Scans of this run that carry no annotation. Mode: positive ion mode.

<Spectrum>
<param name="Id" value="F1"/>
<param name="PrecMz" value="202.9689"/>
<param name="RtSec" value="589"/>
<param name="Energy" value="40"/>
<mz_values>57.2963 78.5162 85.8985 94.3108 125.4761 198.8081</mz_values>
<intensity_values>750 815 827 796 838 999</intensity_values>
</Spectrum>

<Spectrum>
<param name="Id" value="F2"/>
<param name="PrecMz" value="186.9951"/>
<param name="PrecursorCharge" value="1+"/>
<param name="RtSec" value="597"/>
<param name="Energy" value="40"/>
<mz_values>59.3251 67.9478 92.9112 104.8375 104.9923 108.1983</mz_values>
<intensity_values>34 41 42 39 999 42</intensity_values>
</Spectrum>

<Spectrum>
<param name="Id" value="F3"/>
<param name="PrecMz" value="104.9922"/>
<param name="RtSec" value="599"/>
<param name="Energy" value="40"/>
<mz_values>51.1619 52.0667 53.4836 56.9986 57.8124 65.2375 76.8211 94.8542</mz_values>
<intensity_values>899 787 823 999 921 984 984 937</intensity_values>
</Spectrum>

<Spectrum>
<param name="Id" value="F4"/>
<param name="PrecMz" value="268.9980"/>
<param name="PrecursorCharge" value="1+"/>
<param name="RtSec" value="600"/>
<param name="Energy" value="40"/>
<mz_values>104.9923 180.2235</mz_values>
<intensity_values>999 11</intensity_values>
</Spectrum>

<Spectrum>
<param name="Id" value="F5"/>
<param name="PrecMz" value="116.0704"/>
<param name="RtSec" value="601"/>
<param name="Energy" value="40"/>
<mz_values>70.0652 116.0707</mz_values>
<intensity_values>999 275</intensity_values>
</Spectrum>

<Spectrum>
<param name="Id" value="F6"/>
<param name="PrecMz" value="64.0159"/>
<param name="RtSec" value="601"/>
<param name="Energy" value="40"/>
<mz_values>52.4865 52.6299 53.6639 53.8550 54.5715 54.7459 54.8525 55.1236 55.5224 57.3339 57.8129 58.1446 61.7689</mz_values>
<intensity_values>729 756 731 906 974 628 753 693 999 812 857 949 891</intensity_values>
</Spectrum>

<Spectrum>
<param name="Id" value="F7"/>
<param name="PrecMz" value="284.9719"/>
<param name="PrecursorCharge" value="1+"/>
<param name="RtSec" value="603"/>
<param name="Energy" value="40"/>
<mz_values>52.9634 88.1108 104.9926 120.9660</mz_values>
<intensity_values>148 163 498 999</intensity_values>
</Spectrum>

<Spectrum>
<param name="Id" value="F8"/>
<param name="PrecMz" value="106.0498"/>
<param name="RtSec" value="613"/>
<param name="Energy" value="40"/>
<mz_values>53.9822 56.9516 90.2997</mz_values>
<intensity_values>914 999 935</intensity_values>
</Spectrum>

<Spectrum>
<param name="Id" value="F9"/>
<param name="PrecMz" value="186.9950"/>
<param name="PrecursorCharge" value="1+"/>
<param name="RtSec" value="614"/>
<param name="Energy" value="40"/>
<mz_values>61.3537 63.4700 75.8696 90.5904 102.6076 104.9923 178.7128 183.1798</mz_values>
<intensity_values>41 39 42 47 46 999 50 59</intensity_values>
</Spectrum>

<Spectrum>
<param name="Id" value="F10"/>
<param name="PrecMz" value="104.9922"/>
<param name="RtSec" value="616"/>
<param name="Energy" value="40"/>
<mz_values>61.3116 63.5221 88.6276</mz_values>
<intensity_values>786 867 999</intensity_values>
</Spectrum>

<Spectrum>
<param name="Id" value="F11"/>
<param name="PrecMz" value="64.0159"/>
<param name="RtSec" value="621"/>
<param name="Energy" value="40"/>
<mz_values>60.0739</mz_values>
<intensity_values>999</intensity_values>
</Spectrum>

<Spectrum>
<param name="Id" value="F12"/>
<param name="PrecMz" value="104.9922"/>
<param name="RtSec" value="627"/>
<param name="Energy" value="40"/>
<mz_values>51.8283 52.2460 60.0167 67.2520</mz_values>
<intensity_values>999 908 833 981</intensity_values>
</Spectrum>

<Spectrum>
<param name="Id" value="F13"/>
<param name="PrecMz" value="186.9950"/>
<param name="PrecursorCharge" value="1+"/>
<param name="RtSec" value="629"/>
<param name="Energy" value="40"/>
<mz_values>55.7075 101.1312 104.9923 154.3476</mz_values>
<intensity_values>51 62 999 66</intensity_values>
</Spectrum>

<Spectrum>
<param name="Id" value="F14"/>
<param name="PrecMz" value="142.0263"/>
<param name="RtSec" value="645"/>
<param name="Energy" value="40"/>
<mz_values>63.9312 67.4150 80.1452 82.3469 132.2187</mz_values>
<intensity_values>874 999 941 835 865</intensity_values>
</Spectrum>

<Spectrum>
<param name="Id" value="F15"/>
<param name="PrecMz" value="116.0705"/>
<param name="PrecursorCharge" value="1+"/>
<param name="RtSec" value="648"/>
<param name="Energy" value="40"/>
<mz_values>70.0652 116.0706</mz_values>
<intensity_values>999 291</intensity_values>
</Spectrum>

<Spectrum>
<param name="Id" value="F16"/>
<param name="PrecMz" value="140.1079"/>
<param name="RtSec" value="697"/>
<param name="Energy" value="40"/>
<mz_values>75.0756 122.0844 122.0972 140.1083</mz_values>
<intensity_values>999 373 52 14</intensity_values>
</Spectrum>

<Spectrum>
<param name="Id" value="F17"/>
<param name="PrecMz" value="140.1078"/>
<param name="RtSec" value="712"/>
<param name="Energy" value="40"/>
<mz_values>75.0756 122.0845 122.0975 140.1086</mz_values>
<intensity_values>999 355 52 13</intensity_values>
</Spectrum>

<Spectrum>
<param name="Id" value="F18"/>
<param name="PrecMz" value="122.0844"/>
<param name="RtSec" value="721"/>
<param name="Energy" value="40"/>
<mz_values>75.0757 104.0868 122.0845</mz_values>
<intensity_values>999 17 246</intensity_values>
</Spectrum>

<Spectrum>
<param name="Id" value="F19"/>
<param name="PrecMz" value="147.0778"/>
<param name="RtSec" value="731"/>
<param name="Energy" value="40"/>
<mz_values>56.0497 84.0808 130.0863</mz_values>
<intensity_values>12 999 250</intensity_values>
</Spectrum>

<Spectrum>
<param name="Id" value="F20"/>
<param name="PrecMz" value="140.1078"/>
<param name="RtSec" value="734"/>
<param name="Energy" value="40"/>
<mz_values>75.0756 122.0844 122.0972 140.1081</mz_values>
<intensity_values>999 379 57 18</intensity_values>
</Spectrum>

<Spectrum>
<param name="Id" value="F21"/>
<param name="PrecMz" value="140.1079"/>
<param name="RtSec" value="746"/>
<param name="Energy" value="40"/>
<mz_values>75.0756 122.0844 122.0973</mz_values>
<intensity_values>999 385 57</intensity_values>
</Spectrum>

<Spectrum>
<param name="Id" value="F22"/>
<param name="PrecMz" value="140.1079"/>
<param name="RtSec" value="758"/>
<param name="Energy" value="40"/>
<mz_values>75.0757 104.0871 122.0844 140.1082</mz_values>
<intensity_values>999 11 413 17</intensity_values>
</Spectrum>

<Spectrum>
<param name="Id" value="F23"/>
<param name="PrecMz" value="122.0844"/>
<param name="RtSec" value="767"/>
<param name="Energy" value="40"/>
<mz_values>75.0757 93.0991 104.0708 104.0870 122.0845</mz_values>
<intensity_values>999 13 15 41 140</intensity_values>
</Spectrum>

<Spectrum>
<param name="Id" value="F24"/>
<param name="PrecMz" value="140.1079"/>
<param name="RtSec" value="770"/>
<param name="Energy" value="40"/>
<mz_values>75.0756 122.0844 140.1088</mz_values>
<intensity_values>999 425 23</intensity_values>
</Spectrum>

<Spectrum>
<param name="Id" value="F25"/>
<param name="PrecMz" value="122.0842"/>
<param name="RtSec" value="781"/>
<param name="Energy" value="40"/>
<mz_values>75.0756 104.0709 104.0869 122.0845</mz_values>
<intensity_values>999 17 35 146</intensity_values>
</Spectrum>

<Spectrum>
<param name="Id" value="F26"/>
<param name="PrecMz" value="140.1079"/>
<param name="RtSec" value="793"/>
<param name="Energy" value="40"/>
<mz_values>75.0756 122.0844 140.1084</mz_values>
<intensity_values>999 434 17</intensity_values>
</Spectrum>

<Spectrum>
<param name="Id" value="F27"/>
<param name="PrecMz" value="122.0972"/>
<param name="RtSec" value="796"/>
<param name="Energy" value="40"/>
<mz_values>56.0499 75.0756 93.0992 104.0707 104.0868 122.0976</mz_values>
<intensity_values>12 999 11 27 49 180</intensity_values>
</Spectrum>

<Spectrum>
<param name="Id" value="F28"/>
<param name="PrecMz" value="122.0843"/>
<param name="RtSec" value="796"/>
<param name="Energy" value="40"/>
<mz_values>56.0497 75.0756 104.0703 104.0869 122.0844</mz_values>
<intensity_values>13 999 30 41 120</intensity_values>
</Spectrum>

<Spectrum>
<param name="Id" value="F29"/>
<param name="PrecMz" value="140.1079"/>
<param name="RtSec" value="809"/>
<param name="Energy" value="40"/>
<mz_values>75.0756 122.0844 140.1081</mz_values>
<intensity_values>999 445 10</intensity_values>
</Spectrum>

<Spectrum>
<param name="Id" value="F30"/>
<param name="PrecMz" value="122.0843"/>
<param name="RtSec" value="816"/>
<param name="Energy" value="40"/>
<mz_values>56.0499 75.0756 93.0991 104.0704 104.0867 105.0699 122.0843</mz_values>
<intensity_values>20 999 13 35 39 12 122</intensity_values>
</Spectrum>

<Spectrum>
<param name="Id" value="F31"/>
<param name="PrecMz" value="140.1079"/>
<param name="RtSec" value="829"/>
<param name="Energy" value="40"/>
<mz_values>75.0756 122.0844 140.1078</mz_values>
<intensity_values>999 432 10</intensity_values>
</Spectrum>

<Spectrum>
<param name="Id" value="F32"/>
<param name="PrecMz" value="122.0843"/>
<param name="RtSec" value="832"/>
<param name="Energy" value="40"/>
<mz_values>56.0498 75.0756 104.0704 104.0869 105.0700 122.0843</mz_values>
<intensity_values>18 999 39 43 15 121</intensity_values>
</Spectrum>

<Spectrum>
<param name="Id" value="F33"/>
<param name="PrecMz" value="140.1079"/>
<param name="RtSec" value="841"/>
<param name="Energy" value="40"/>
<mz_values>75.0756 122.0844 122.0974 140.1084</mz_values>
<intensity_values>999 420 58 12</intensity_values>
</Spectrum>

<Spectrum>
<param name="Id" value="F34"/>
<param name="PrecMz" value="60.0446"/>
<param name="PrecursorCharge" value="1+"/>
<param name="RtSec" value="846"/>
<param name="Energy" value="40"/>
<mz_values>55.0788 60.0447</mz_values>
<intensity_values>11 999</intensity_values>
</Spectrum>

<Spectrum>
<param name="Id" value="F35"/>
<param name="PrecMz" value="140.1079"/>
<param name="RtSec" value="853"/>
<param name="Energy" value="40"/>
<mz_values>75.0756 122.0844 122.0973 140.1076</mz_values>
<intensity_values>999 426 61 19</intensity_values>
</Spectrum>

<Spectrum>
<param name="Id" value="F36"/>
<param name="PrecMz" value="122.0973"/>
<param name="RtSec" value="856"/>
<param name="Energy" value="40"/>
<mz_values>56.0499 57.0337 75.0756 93.0990 104.0704 104.0869 105.0699 122.0975</mz_values>
<intensity_values>28 10 999 14 46 40 20 212</intensity_values>
</Spectrum>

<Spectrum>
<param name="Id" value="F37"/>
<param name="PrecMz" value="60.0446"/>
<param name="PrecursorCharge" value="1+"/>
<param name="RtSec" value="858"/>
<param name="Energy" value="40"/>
<mz_values>53.2756 60.0446</mz_values>
<intensity_values>11 999</intensity_values>
</Spectrum>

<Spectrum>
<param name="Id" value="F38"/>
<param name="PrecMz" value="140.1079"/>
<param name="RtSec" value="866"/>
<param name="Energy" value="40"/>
<mz_values>75.0756 122.0603 122.0844 140.1085</mz_values>
<intensity_values>999 12 430 17</intensity_values>
</Spectrum>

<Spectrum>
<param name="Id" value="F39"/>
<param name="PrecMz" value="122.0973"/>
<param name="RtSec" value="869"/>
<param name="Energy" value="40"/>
<mz_values>56.0498 57.0337 75.0756 93.0992 104.0705 104.0869 105.0699 122.0976</mz_values>
<intensity_values>29 12 999 22 51 40 25 242</intensity_values>
</Spectrum>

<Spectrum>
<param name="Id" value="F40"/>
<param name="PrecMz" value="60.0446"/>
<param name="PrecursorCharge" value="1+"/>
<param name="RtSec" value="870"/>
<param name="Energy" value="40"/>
<mz_values>60.0447 60.0577 60.0640</mz_values>
<intensity_values>999 127 428</intensity_values>
</Spectrum>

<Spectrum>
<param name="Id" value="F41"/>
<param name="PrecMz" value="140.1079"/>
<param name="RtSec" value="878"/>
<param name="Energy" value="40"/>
<mz_values>75.0756 122.0598 122.0844 140.1077</mz_values>
<intensity_values>999 14 423 25</intensity_values>
</Spectrum>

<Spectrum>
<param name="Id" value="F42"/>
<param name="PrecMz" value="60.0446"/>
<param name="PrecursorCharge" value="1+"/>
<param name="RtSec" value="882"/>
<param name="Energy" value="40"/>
<mz_values>54.0497 60.0447</mz_values>
<intensity_values>10 999</intensity_values>
</Spectrum>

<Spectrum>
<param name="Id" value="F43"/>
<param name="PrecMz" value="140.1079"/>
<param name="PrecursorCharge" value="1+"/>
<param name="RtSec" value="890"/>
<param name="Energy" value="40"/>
<mz_values>75.0756 122.0608 122.0844 140.1080</mz_values>
<intensity_values>999 12 408 28</intensity_values>
</Spectrum>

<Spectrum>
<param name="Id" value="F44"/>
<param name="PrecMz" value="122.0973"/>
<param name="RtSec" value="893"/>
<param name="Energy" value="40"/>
<mz_values>56.0498 57.0337 75.0756 104.0705 104.0869 105.0700 122.0975</mz_values>
<intensity_values>35 11 999 48 50 40 261</intensity_values>
</Spectrum>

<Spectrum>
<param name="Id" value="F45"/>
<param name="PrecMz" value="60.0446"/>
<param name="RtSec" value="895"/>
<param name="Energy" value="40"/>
<mz_values>59.4883 60.0447 60.0577 60.0640</mz_values>
<intensity_values>11 999 128 360</intensity_values>
</Spectrum>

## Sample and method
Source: Mus musculus
Instrument: Thermo Q Exactive Orbitrap
Material: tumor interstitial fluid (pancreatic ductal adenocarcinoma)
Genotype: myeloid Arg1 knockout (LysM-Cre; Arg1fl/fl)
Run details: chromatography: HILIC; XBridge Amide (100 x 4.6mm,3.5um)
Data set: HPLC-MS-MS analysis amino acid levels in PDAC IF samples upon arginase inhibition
